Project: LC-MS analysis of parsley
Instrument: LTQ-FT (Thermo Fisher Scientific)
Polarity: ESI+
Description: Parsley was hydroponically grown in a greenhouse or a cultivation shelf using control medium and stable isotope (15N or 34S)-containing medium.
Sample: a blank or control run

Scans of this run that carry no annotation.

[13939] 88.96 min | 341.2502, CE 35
[121.1381, 2]
[135.1358, 2]
[157.0649, 3]
[173.0703, 3]
[183.0490, 2]
[245.2434, 3]
[305.3302, 4]
[323.2633, 100]

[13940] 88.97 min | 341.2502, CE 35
[109.1113, 3]
[175.0179, 3]
[247.3022, 3]
[249.3073, 2]
[301.2600, 4]
[307.3173, 9]
[314.3909, 15]
[324.3107, 53]
[325.2781, 100]

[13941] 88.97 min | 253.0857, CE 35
[129.0033, 17]
[151.0607, 100]
[152.1492, 8]
[179.1133, 8]
[183.1041, 9]
[195.0300, 8]
[197.0741, 8]
[209.0618, 8]
[211.1865, 8]
[217.2543, 8]
[224.1483, 10]
[225.2636, 26]
[235.2183, 64]
[238.0515, 19]

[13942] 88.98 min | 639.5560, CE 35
[219.0450, 10]
[369.2557, 19]
[371.4295, 27]
[387.1758, 33]
[388.2542, 11]
[389.3099, 100]
[390.3760, 23]
[406.1355, 9]
[406.9883, 54]
[408.0570, 19]
[611.6238, 31]
[621.6943, 93]
[622.4980, 54]
[623.3694, 25]

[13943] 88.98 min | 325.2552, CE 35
[109.0179, 5]
[121.0917, 5]
[123.0666, 3]
[130.9725, 3]
[142.9923, 4]
[157.0878, 12]
[165.1602, 3]
[171.1239, 7]
[185.0334, 4]
[267.1891, 4]
[268.2807, 41]
[269.2800, 100]
[283.8801, 4]
[307.2354, 68]

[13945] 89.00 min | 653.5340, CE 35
[309.2985, 3]
[323.3064, 3]
[387.2568, 2]
[389.3911, 3]
[403.3005, 3]
[599.5726, 3]
[607.5829, 2]
[634.5057, 10]
[635.6086, 100]

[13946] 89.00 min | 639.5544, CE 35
[205.0329, 10]
[369.4030, 14]
[371.3408, 12]
[373.3228, 6]
[387.2813, 26]
[389.2484, 100]
[390.3429, 16]
[406.7607, 48]
[605.4191, 5]
[611.6225, 19]
[612.4944, 11]
[621.7097, 66]
[622.6378, 43]
[623.5013, 12]

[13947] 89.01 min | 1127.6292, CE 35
[390.4035, 62]
[640.3253, 56]
[657.6456, 57]
[684.4669, 38]
[845.7791, 69]
[873.8732, 66]
[874.6902, 42]
[947.1180, 41]
[966.2992, 40]
[1037.4744, 55]
[1041.5179, 71]
[1063.0330, 57]
[1085.1558, 74]
[1109.1003, 100]

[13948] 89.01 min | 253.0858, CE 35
[129.0004, 12]
[151.0477, 100]
[152.0606, 8]
[164.9930, 9]
[169.0607, 8]
[176.9394, 8]
[195.1994, 7]
[197.1112, 14]
[207.0686, 8]
[211.2175, 9]
[212.0419, 11]
[225.1466, 24]
[235.1698, 81]
[238.1515, 18]

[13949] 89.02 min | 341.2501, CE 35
[109.0508, 4]
[175.1044, 3]
[249.3023, 2]
[296.3141, 2]
[301.2327, 3]
[306.3610, 3]
[307.2080, 4]
[315.3683, 6]
[324.3207, 55]
[325.2742, 100]

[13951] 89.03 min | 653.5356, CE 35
[389.1249, 3]
[401.4236, 4]
[403.4473, 3]
[407.0554, 5]
[593.6583, 2]
[599.7811, 3]
[634.6719, 13]
[635.6228, 100]
[636.5641, 3]

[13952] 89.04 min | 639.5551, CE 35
[249.2546, 11]
[359.3631, 9]
[369.3778, 15]
[387.2860, 62]
[388.6856, 28]
[389.4485, 100]
[406.4253, 26]
[407.1267, 39]
[407.9421, 32]
[611.6778, 49]
[612.7375, 16]
[621.5648, 98]
[622.5135, 96]
[623.5291, 14]

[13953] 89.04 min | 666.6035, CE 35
[363.1299, 10]
[399.2985, 10]
[407.3964, 8]
[464.7361, 9]
[465.5014, 14]
[481.2620, 11]
[495.7968, 9]
[510.1813, 8]
[521.3736, 10]
[565.5323, 8]
[648.8912, 15]
[649.5855, 100]
[650.8717, 11]
[652.4279, 11]

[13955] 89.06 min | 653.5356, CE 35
[323.2812, 3]
[387.3112, 3]
[389.3875, 4]
[403.4112, 5]
[404.4514, 2]
[443.5248, 2]
[599.6365, 3]
[635.6125, 100]
[636.6077, 62]

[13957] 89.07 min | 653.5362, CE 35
[323.3393, 4]
[370.7819, 2]
[387.0453, 3]
[389.4678, 3]
[401.4184, 2]
[406.8280, 3]
[443.4775, 3]
[593.5406, 2]
[607.1751, 4]
[635.0340, 27]
[635.6862, 100]

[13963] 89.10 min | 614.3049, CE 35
[381.2192, 12]
[453.3099, 12]
[537.6091, 15]
[548.2278, 12]
[553.4796, 19]
[554.2440, 14]
[565.5750, 13]
[567.6866, 44]
[568.6721, 22]
[572.3201, 15]
[595.4223, 100]
[596.8033, 45]
[597.5416, 21]
[605.3942, 20]

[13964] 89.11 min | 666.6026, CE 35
[255.1229, 10]
[312.3792, 15]
[395.8728, 12]
[399.4897, 9]
[413.2299, 11]
[546.5377, 9]
[592.3536, 15]
[619.9802, 10]
[630.0380, 10]
[635.3699, 11]
[648.4518, 100]
[649.3543, 73]
[650.0422, 15]
[664.2056, 11]

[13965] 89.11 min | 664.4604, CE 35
[255.1483, 3]
[277.2811, 9]
[279.0685, 3]
[321.2615, 3]
[535.3270, 8]
[559.3046, 4]
[603.4797, 5]
[607.4708, 5]
[618.0785, 3]
[629.1469, 3]
[645.5663, 4]
[646.5954, 24]
[647.4453, 100]
[655.0482, 3]

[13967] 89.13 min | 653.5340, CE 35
[265.2900, 4]
[323.2695, 4]
[387.4023, 3]
[389.3766, 2]
[401.3073, 3]
[403.4532, 4]
[439.3258, 3]
[443.2764, 4]
[599.7814, 3]
[608.0493, 2]
[612.7953, 3]
[635.6642, 100]
[636.6419, 46]
[637.4919, 5]

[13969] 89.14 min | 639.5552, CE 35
[219.1118, 7]
[369.3912, 15]
[371.1714, 25]
[387.2564, 21]
[389.2658, 57]
[406.4963, 27]
[407.2339, 29]
[430.0329, 7]
[567.4643, 7]
[593.3865, 12]
[611.6193, 32]
[620.6522, 20]
[621.5851, 100]
[622.4963, 13]

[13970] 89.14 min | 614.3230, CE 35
[371.4525, 18]
[399.3250, 16]
[437.2282, 14]
[443.4147, 20]
[484.1126, 18]
[537.6384, 12]
[547.8308, 20]
[554.8918, 34]
[567.4843, 37]
[577.5089, 14]
[578.3991, 17]
[595.4785, 92]
[596.3402, 100]
[597.4840, 33]

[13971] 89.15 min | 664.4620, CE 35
[277.2080, 10]
[299.3496, 4]
[321.1990, 3]
[396.9789, 3]
[535.2441, 4]
[551.6677, 3]
[559.1617, 3]
[603.4711, 4]
[604.5119, 3]
[607.5256, 7]
[608.5665, 4]
[645.6239, 7]
[646.7220, 28]
[647.4108, 100]

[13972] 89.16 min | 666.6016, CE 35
[204.8212, 7]
[366.2418, 8]
[465.1761, 10]
[480.3882, 7]
[495.3146, 8]
[520.1651, 10]
[525.6902, 7]
[566.4448, 11]
[608.5540, 9]
[620.1434, 12]
[621.2713, 8]
[630.4642, 11]
[648.4473, 98]
[649.4464, 100]

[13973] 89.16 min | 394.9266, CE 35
[227.1993, 5]
[251.1862, 4]
[302.2933, 9]
[304.3497, 7]
[307.2521, 6]
[309.9999, 5]
[337.2683, 5]
[341.3854, 6]
[348.2802, 59]
[349.2584, 19]
[353.3589, 4]
[354.3566, 4]
[376.3441, 56]
[377.3030, 100]

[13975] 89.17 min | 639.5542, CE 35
[369.2900, 15]
[371.2881, 22]
[387.0008, 19]
[388.2838, 10]
[389.2928, 56]
[404.8292, 10]
[406.2669, 18]
[407.1172, 35]
[553.5137, 8]
[593.2327, 7]
[611.5083, 29]
[620.9384, 46]
[621.5543, 100]
[622.4288, 18]

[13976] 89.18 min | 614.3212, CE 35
[265.1413, 30]
[412.4512, 23]
[471.1275, 25]
[521.3230, 28]
[553.5245, 24]
[562.5172, 27]
[567.6094, 47]
[578.7374, 37]
[579.5142, 42]
[583.0744, 22]
[595.4007, 68]
[596.2238, 100]
[596.9253, 75]
[597.5532, 23]

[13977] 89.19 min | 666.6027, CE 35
[436.1756, 12]
[448.2595, 10]
[465.3976, 12]
[550.8262, 12]
[553.5858, 11]
[581.4092, 10]
[605.0609, 12]
[606.6959, 11]
[610.3163, 10]
[631.0740, 12]
[633.9191, 12]
[643.5856, 15]
[648.5332, 100]
[649.3635, 86]

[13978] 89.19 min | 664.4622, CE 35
[233.1010, 4]
[265.0453, 3]
[277.2232, 12]
[309.1633, 3]
[321.0475, 5]
[353.0639, 3]
[535.3658, 8]
[559.3098, 3]
[603.8087, 4]
[607.5163, 3]
[608.3847, 2]
[628.7126, 4]
[645.9282, 4]
[647.2725, 100]

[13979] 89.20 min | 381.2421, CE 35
[266.9459, 2]
[293.2517, 2]
[339.3870, 3]
[362.2807, 7]
[363.3103, 100]

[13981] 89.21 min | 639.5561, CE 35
[205.1454, 6]
[313.1338, 9]
[369.2836, 11]
[371.3854, 19]
[387.1648, 24]
[389.1908, 67]
[404.7983, 7]
[406.9396, 37]
[593.1966, 11]
[595.1332, 6]
[603.5252, 5]
[611.6263, 21]
[620.6392, 8]
[621.4847, 100]

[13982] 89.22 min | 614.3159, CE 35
[324.9701, 13]
[343.4149, 9]
[346.3666, 17]
[509.4467, 15]
[555.5160, 12]
[567.6719, 52]
[568.4879, 14]
[572.1263, 23]
[572.7458, 21]
[578.9893, 10]
[585.5938, 21]
[595.5085, 60]
[596.3207, 100]
[597.2645, 20]

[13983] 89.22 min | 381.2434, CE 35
[323.2151, 3]
[335.2821, 4]
[363.2010, 100]

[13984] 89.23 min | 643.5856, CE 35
[287.1154, 14]
[312.2735, 25]
[431.1498, 12]
[543.0812, 14]
[545.0805, 22]
[553.4398, 14]
[566.9946, 14]
[597.2700, 22]
[600.2661, 13]
[607.5107, 26]
[620.3748, 15]
[624.7537, 50]
[625.4312, 100]
[626.3167, 28]

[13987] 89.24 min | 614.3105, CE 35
[324.1944, 24]
[327.2623, 21]
[381.3354, 27]
[415.7265, 18]
[534.5739, 25]
[539.8835, 21]
[567.6280, 51]
[568.5855, 18]
[573.3035, 25]
[577.4073, 22]
[582.8467, 20]
[595.5182, 91]
[596.5057, 100]
[597.4609, 48]

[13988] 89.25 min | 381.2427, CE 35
[209.1879, 3]
[213.2563, 2]
[293.2248, 2]
[321.3584, 3]
[345.4243, 2]
[362.4481, 9]
[363.2600, 100]
[371.7904, 6]

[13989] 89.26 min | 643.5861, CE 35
[221.1553, 10]
[267.2573, 10]
[389.2285, 33]
[491.4445, 17]
[548.9745, 15]
[553.3629, 12]
[567.7047, 19]
[585.5301, 15]
[596.7909, 13]
[598.3182, 14]
[616.2740, 11]
[624.8448, 100]
[625.6506, 63]
[626.7274, 19]

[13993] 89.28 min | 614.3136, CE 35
[287.0254, 19]
[307.3398, 14]
[311.1248, 20]
[395.4633, 22]
[425.4704, 14]
[453.1417, 23]
[567.1193, 15]
[567.8070, 82]
[568.6889, 22]
[573.0679, 18]
[578.3028, 29]
[595.4681, 75]
[596.3688, 100]
[597.4312, 30]

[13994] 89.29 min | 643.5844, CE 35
[339.3395, 10]
[387.4119, 17]
[391.0720, 15]
[406.0471, 13]
[409.7614, 19]
[563.2303, 11]
[598.0284, 23]
[599.1075, 13]
[606.5926, 13]
[608.3331, 20]
[624.7022, 53]
[625.4612, 100]
[626.4789, 58]
[634.5679, 13]

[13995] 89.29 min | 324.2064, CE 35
[212.2191, 3]
[268.1875, 100]

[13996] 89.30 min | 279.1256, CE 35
[95.0196, 7]
[149.0081, 6]
[193.0069, 71]
[203.1916, 5]
[207.0358, 21]
[208.9840, 14]
[221.0099, 50]
[234.9526, 100]
[237.0710, 11]
[239.0717, 5]
[243.1967, 15]
[252.9568, 25]
[261.2753, 27]
[263.0886, 42]

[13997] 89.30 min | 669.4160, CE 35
[243.1336, 31]
[271.0584, 23]
[287.2000, 35]
[331.3572, 57]
[345.2399, 22]
[419.2527, 90]
[463.3486, 38]
[557.4060, 56]
[558.2043, 34]
[623.3246, 41]
[624.2719, 22]
[650.6011, 100]
[651.4582, 65]
[652.4406, 25]

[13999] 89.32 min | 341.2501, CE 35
[173.0354, 2]
[305.2408, 4]
[323.2448, 100]

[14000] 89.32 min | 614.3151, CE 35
[415.2898, 22]
[465.2120, 23]
[479.1824, 21]
[551.4173, 20]
[553.5292, 38]
[567.6483, 57]
[568.3771, 52]
[577.8665, 23]
[579.8448, 23]
[590.8292, 33]
[595.6739, 100]
[596.5640, 82]
[597.4844, 68]
[604.4797, 20]

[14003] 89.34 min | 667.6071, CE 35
[279.2672, 8]
[400.1278, 6]
[406.6657, 7]
[423.3737, 8]
[439.5325, 8]
[464.6911, 7]
[533.3187, 7]
[594.5455, 11]
[605.6180, 7]
[622.0427, 8]
[623.3787, 8]
[649.5438, 100]
[650.4105, 21]
[651.3732, 7]

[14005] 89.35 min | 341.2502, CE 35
[121.1169, 3]
[135.1174, 3]
[168.9911, 2]
[172.9946, 3]
[247.1931, 3]
[305.2415, 3]
[323.3097, 100]

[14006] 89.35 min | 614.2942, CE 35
[509.4417, 13]
[553.2891, 19]
[555.6317, 19]
[567.2726, 16]
[567.8922, 26]
[570.4985, 17]
[572.7393, 16]
[577.5030, 17]
[579.3422, 12]
[582.1956, 20]
[590.9606, 13]
[595.4214, 57]
[596.4262, 100]
[597.4346, 37]

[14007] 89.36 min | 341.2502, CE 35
[123.0499, 3]
[137.0528, 2]
[175.0450, 2]
[249.2930, 3]
[301.2553, 4]
[307.2307, 5]
[324.2866, 67]
[325.3690, 100]

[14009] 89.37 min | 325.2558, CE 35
[108.9870, 3]
[143.0184, 5]
[157.1227, 8]
[171.1459, 4]
[185.0843, 4]
[195.2133, 3]
[197.0949, 3]
[212.1257, 3]
[229.1520, 3]
[267.2768, 6]
[268.1977, 33]
[269.1690, 100]
[289.2408, 3]
[307.2648, 49]

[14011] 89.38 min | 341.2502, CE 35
[173.1420, 3]
[187.1569, 2]
[247.3118, 3]
[305.2649, 3]
[323.2707, 100]

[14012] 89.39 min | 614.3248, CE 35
[295.2776, 15]
[344.0137, 13]
[375.1628, 16]
[538.5088, 14]
[539.9850, 20]
[553.3511, 22]
[567.6442, 60]
[568.5868, 22]
[578.7578, 33]
[582.0319, 18]
[583.3951, 16]
[595.5947, 71]
[596.4179, 100]
[597.3576, 25]

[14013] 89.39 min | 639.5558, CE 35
[249.2773, 12]
[369.2204, 20]
[371.3320, 32]
[372.4218, 10]
[387.1929, 43]
[388.3610, 17]
[389.3479, 100]
[390.3754, 34]
[407.0255, 74]
[611.7959, 26]
[612.6440, 13]
[621.5900, 82]
[622.5542, 91]
[623.4088, 15]

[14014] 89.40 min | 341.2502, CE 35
[109.0530, 3]
[111.1054, 2]
[123.0206, 3]
[137.1609, 2]
[175.0532, 3]
[185.0564, 2]
[247.2334, 4]
[249.2544, 3]
[296.3164, 2]
[301.3436, 5]
[315.3882, 7]
[324.3436, 65]
[325.2827, 100]

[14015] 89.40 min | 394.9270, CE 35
[223.2180, 7]
[253.1464, 5]
[295.0712, 5]
[301.2564, 8]
[302.2325, 5]
[304.2674, 28]
[335.2913, 11]
[337.2430, 6]
[348.3774, 71]
[349.3466, 22]
[353.3324, 11]
[359.4040, 6]
[376.3911, 47]
[377.4031, 100]

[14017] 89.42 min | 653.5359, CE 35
[323.2639, 5]
[387.3574, 2]
[401.4845, 3]
[403.2012, 5]
[595.5836, 2]
[599.5233, 4]
[617.5814, 3]
[634.9073, 18]
[635.6805, 100]

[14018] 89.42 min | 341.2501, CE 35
[109.0993, 4]
[123.0646, 3]
[301.0589, 3]
[307.3037, 4]
[324.3103, 61]
[325.2403, 100]

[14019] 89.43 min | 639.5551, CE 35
[369.2361, 14]
[371.4310, 28]
[387.1947, 34]
[389.3425, 100]
[390.3003, 20]
[406.0615, 10]
[406.8344, 32]
[408.0329, 21]
[595.2887, 10]
[611.8261, 16]
[612.7750, 15]
[621.5218, 87]
[622.4986, 68]
[623.4604, 23]

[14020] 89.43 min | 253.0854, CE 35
[129.0585, 10]
[137.0411, 6]
[151.0056, 100]
[151.9424, 7]
[167.0279, 5]
[169.0508, 6]
[195.0290, 18]
[197.1846, 12]
[217.2414, 6]
[225.1926, 14]
[234.2422, 5]
[235.0572, 38]
[238.1389, 20]
[239.1926, 9]

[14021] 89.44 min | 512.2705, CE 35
[327.1288, 11]
[354.2755, 11]
[363.2310, 8]
[368.3229, 9]
[371.4077, 10]
[409.2879, 11]
[448.4428, 13]
[465.9841, 10]
[476.0838, 10]
[477.0239, 11]
[493.4112, 52]
[494.4391, 100]
[495.5890, 29]
[503.9854, 10]

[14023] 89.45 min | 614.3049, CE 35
[282.3385, 18]
[315.0854, 14]
[373.3282, 16]
[509.7416, 19]
[541.7073, 14]
[551.5312, 12]
[553.7371, 15]
[567.5106, 41]
[568.4116, 27]
[572.7740, 13]
[577.5125, 14]
[595.5545, 100]
[596.4644, 75]
[597.3776, 40]

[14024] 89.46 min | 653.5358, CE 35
[247.2481, 3]
[265.3005, 3]
[323.2767, 4]
[387.1072, 3]
[389.3569, 2]
[401.2385, 3]
[403.4456, 4]
[439.2531, 2]
[443.5039, 3]
[606.7196, 2]
[625.7089, 2]
[635.0534, 18]
[635.6611, 100]
